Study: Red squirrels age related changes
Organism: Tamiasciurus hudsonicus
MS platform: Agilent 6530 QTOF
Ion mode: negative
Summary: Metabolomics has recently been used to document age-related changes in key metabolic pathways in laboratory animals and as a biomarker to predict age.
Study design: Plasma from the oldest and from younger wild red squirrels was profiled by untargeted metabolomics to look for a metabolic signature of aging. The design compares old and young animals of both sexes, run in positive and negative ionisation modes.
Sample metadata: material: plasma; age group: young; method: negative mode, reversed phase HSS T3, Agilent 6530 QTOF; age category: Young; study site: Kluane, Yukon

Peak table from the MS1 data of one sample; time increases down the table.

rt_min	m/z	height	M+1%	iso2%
7.34	130.086	9.9e2	-	-
7.37	242.942	1.1e3	-	-
7.43	242.945	1.2e3	-	-
7.48	242.943	1.5e3	-	-
7.52	179.053	1.5e3	-	-
7.54	207.050	1.5e3	-	-
7.54	179.046	1.3e3	-	-
7.56	413.122	3.3e3	22	-
7.57	204.066	3.9e3	21	-
7.57	403.093	1.4e3	28	49
7.64	233.020	1.0e3	-	-
7.66	165.032	6.1e3	11	-
7.67	222.990	1.0e3	-	-
7.68	217.108	1.2e3	-	-
7.71	337.150	2.3e3	-	-
7.73	197.023	1.3e3	-	-
7.73	411.110	1.4e3	-	-
7.74	375.131	1.6e3	-	-
7.75	421.136	2.8e3	24	-
7.78	179.055	1.1e3	-	-
7.80	145.043	3.8e3	13	-
7.80	92.928	1.1e3	-	-
7.84	140.986	3.7e3	-	-
7.85	297.098	6.1e3	21	-
7.86	235.923	1.1e3	-	-
7.87	469.116	1.4e3	-	-
7.88	205.839	2.2e3	-	-
7.88	186.113	2.0e3	-	-
7.88	469.112	1.1e3	-	-
7.90	215.092	1.3e3	-	-
7.91	197.025	1.0e3	-	-
7.95	336.108	1.0e3	-	-
7.98	207.836	2.1e3	-	-
8.01	178.977	2.4e3	-	-
8.01	363.071	1.1e3	-	-
8.02	306.137	2.1e3	-	-
8.03	197.023	1.3e3	-	-
8.05	337.150	1.1e3	-	-
8.08	196.025	3.4e3	-	-
8.08	255.822	2.1e3	-	-
8.11	197.023	1.3e3	-	-
8.13	180.973	1.8e3	-	-
8.14	207.930	1.4e3	-	-
8.17	179.055	1.3e3	-	-
8.21	161.048	1.4e3	-	-
8.22	164.927	2.1e3	-	-
8.33	259.120	1.4e3	-	-
8.35	295.886	1.5e3	-	-
8.35	193.002	1.2e3	-	-
8.35	271.018	1.0e3	-	-
8.36	91.056	5.4e3	10	-
8.36	203.032	4.6e3	-	-
8.36	297.883	1.4e3	-	-
8.37	265.003	1.9e3	-	-
8.41	202.108	4.8e3	13	-
8.41	190.928	1.3e3	-	-
8.44	145.087	1.1e3	-	-
8.46	195.063	1.5e3	-	-
8.53	219.122	1.1e3	-	-
8.54	255.822	2.1e3	-	-
8.54	102.956	1.9e3	-	-
8.58	207.837	2.0e3	-	-
8.58	197.021	1.1e3	-	-
8.58	171.066	2.5e3	-	-
8.58	205.839	2.1e3	-	-
8.58	174.056	1.2e3	-	-
8.62	471.077	2.3e3	30	-
8.63	465.067	1.2e3	-	-
8.63	475.092	4.2e3	-	-
8.63	405.091	3.6e3	27	-
8.63	565.987	1.5e3	-	-
8.64	471.008	3.0e3	29	-
8.64	415.128	1.9e3	22	-
8.65	779.245	1.4e3	50	-
8.66	509.972	4.5e3	26	18
8.66	693.512	3.8e3	-	-
8.66	283.134	2.0e3	27	-
8.66	408.131	1.7e3	-	-
8.66	755.245	1.2e3	48	-
8.66	445.059	1.1e3	34	-
8.66	383.280	1.0e3	-	-
8.66	729.232	1.0e3	42	-
8.67	391.140	3.4e3	24	-
8.67	775.227	3.1e3	49	18
8.67	143.087	3.0e3	-	-
8.67	221.133	2.1e3	23	-
8.67	521.238	1.5e3	30	-
8.68	441.122	1.6e3	-	-
8.68	175.097	1.6e3	-	-
8.68	479.112	1.5e3	-	-
8.68	791.199	1.3e3	-	-
8.68	443.104	1.1e3	-	-
8.68	491.063	1.5e3	49	-
8.68	435.165	1.2e3	-	-
8.69	781.227	4.5e3	49	-
8.69	473.007	2.2e3	22	23
8.69	476.094	1.4e3	29	-
8.70	771.218	2.2e3	49	53
8.70	843.218	1.8e3	30	-
8.70	783.187	1.4e3	-	-
